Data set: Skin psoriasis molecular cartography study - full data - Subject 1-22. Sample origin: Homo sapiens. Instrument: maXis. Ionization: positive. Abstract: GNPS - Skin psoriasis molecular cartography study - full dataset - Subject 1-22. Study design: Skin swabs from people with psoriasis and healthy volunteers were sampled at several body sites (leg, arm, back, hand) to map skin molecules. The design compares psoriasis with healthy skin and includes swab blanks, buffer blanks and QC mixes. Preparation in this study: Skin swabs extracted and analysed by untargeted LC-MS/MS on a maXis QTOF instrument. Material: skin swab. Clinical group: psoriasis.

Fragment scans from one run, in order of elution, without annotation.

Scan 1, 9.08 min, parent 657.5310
117.0923=64
140.1546=76
167.0264=88
208.9148=52
221.0553=74
252.2638=79
257.0719=72
279.2227=68
283.1218=57
316.1708=59
341.3473=33
345.2062=99
345.2301=54
348.9356=47
355.2392=75
395.3806=85
399.2298=41
411.3530=79
413.3703=65
419.2496=55
419.3779=35
460.3814=51
461.3582=117
561.3445=71
589.4485=33
618.9810=50
642.4507=37
651.9235=24
654.4310=58
655.4631=109
655.5162=31
657.5258=999

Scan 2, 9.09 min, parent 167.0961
114.0550=128
124.0869=553
125.0812=435
151.0096=375
164.0820=142
167.0975=999

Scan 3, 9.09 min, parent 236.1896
86.0980=999
194.0974=108
219.1072=176
236.1861=896

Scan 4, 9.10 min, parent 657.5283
83.0638=40
117.0888=140
157.1189=103
169.0362=55
169.1899=71
173.1106=44
175.1292=40
189.1637=38
197.9393=14
199.1401=36
225.2637=32
228.1484=48
259.1521=30
309.2390=9
338.8158=21
342.3503=41
407.2562=39
413.3641=18
429.2797=36
445.1677=34
446.9732=25
519.2516=24
533.2765=37
603.3032=30
612.4624=27
613.3413=39
620.4124=41
637.6217=14
654.4169=16
654.5579=30
654.7786=15
655.4820=21
655.5176=21
657.5242=999

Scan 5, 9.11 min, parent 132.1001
86.0953=804
99.5148=999

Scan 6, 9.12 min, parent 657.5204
123.1220=464
151.1162=778
155.1736=255
166.1284=686
197.1272=627
208.0986=778
209.0170=999
295.1131=406
319.2599=488
333.1656=383
341.3314=581
342.3367=500
343.2223=453
345.1965=639
345.9305=708
387.6635=372
410.9979=557
411.3626=952
425.3829=372
439.3786=325
533.4117=500
555.4338=755
563.3705=395
596.3705=639
599.0363=464
651.3191=255
654.6394=418
655.3292=500
655.4525=801
655.5089=848

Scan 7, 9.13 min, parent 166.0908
84.0463=297
85.0390=240
123.0892=256
124.0866=999
125.0650=169
148.0865=182

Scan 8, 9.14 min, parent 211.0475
106.0686=465
152.0040=288
168.0747=999
187.0563=35

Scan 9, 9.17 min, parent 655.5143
81.0298=46
99.0402=55
103.0484=72
159.1372=41
183.1027=51
192.0637=85
193.1353=56
207.1048=41
229.1542=79
233.1701=33
250.2493=92
283.8561=17
291.2163=115
329.2976=62
343.2348=65
369.2573=38
371.3443=36
412.3689=70
413.3542=37
438.8165=40
445.2604=37
473.3661=24
485.0985=40
485.1588=23
496.8651=54
533.3336=40
589.3550=36
609.4934=48
617.3250=41
646.4563=67
652.5776=36
653.5049=44
655.5096=999

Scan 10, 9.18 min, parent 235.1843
86.0968=362
176.0534=97
193.9867=109
213.0113=85
218.1321=85
235.1808=999

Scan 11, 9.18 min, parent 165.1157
83.0588=135
123.0920=123
124.0887=599
125.0765=174
147.0901=53
148.0874=109
165.1133=999

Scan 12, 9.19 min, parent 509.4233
168.0378=109
169.0320=140
183.0478=125
211.0519=82
231.1936=82
270.0472=127
283.1609=93
301.1237=91
308.0537=122
373.1574=63
453.2580=86
469.3693=70
469.9811=54
477.3581=104
493.2816=102
507.2483=72
507.3372=57
507.3979=156
507.4296=181
509.4175=999

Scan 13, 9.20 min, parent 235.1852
86.0982=144
148.0132=69
169.0357=60
235.1821=999

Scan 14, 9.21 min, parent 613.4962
95.9055=21
103.0505=20
117.0883=45
127.1492=50
175.1323=46
197.0727=57
263.2347=37
273.8744=41
275.8685=29
312.2737=42
313.2678=26
319.1898=20
327.1689=24
327.2864=39
341.3942=23
357.0712=38
400.7256=35
412.3594=22
413.3679=36
431.0724=48
443.1659=39
445.1228=32
559.4220=33
571.0523=16
595.0253=30
595.5671=29
597.4847=15
602.1467=22
610.3517=25
610.4570=14
611.3734=32
611.4298=36
611.4840=537
613.5049=999

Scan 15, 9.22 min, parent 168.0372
85.0442=147
99.0499=505
109.0060=568
126.0687=652
126.1012=610
149.0669=589
150.0657=547
151.0151=526
153.0032=599
168.0403=999

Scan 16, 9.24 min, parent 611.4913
117.0881=999
166.0926=434
237.1515=348
282.2708=330
295.0323=417
328.3318=530
371.1050=539
377.1250=461
393.9637=322
440.3379=391
441.3235=504
442.9418=296
506.4099=391
510.4738=287
591.4924=365
592.8845=209
596.4850=165
609.3115=643
609.4371=235
609.5508=252

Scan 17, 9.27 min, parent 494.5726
147.0074=14
166.0523=15
216.7981=25
243.2766=16
268.2979=36
270.3197=78
313.8061=10
318.7846=13
336.7984=8
347.1824=12
479.4062=17
487.8026=14
489.8229=34
490.8206=12
492.3476=8
492.5600=18
494.5669=999

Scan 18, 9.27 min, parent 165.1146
80.9484=53
123.0926=47
124.0882=468
125.0650=36
148.0850=68
165.1118=999

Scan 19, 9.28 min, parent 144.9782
85.0379=105
103.9517=32
104.0444=195
121.9663=875
122.9604=38
131.9662=72
144.9818=999

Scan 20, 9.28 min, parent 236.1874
86.0976=999
87.0973=277
99.0474=412
169.0367=305
179.1438=327
190.1601=231

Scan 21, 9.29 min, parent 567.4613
105.0692=89
193.1189=140
201.1717=80
211.1300=58
281.2879=85
309.3235=73
310.3067=72
310.3325=70
311.3060=50
325.2386=77
400.1681=68
447.2674=48
448.2849=111
510.3630=58
551.5309=80
563.6065=50
565.5779=51
565.6275=39
567.4589=999

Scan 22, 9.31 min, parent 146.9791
104.0409=152
122.9727=107
123.9648=999
130.0246=158
146.9784=283

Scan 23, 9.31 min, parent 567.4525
117.0833=78
123.9396=161
191.0077=90
212.0970=123
232.0701=107
267.1531=72
277.2236=67
282.2932=211
283.2836=72
284.8080=92
295.1516=99
310.3068=130
328.3424=90
342.3440=103
342.7716=107
377.8525=43
398.1800=63
398.2627=40
400.0237=58
519.9137=81
562.7153=36
564.6165=78
565.5552=224
567.4550=999

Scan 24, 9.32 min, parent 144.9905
85.0465=97
104.0515=75
121.9666=999
131.9590=63

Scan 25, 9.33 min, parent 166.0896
124.0863=999
125.0824=523
126.0342=213
148.0874=416
151.0136=333

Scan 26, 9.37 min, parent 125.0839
124.0862=999
125.0850=237

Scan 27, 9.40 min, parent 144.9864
103.0530=110
103.9533=197
104.0438=129
121.9650=999
123.9632=82

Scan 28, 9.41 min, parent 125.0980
124.0416=18
124.0868=999
124.9611=14
125.0873=184

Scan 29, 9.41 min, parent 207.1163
124.0835=317
149.0914=303
165.1102=999
166.0917=443
166.1109=288

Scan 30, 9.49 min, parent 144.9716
85.0384=346
103.9535=194
104.0438=525
121.9650=999
131.9572=209
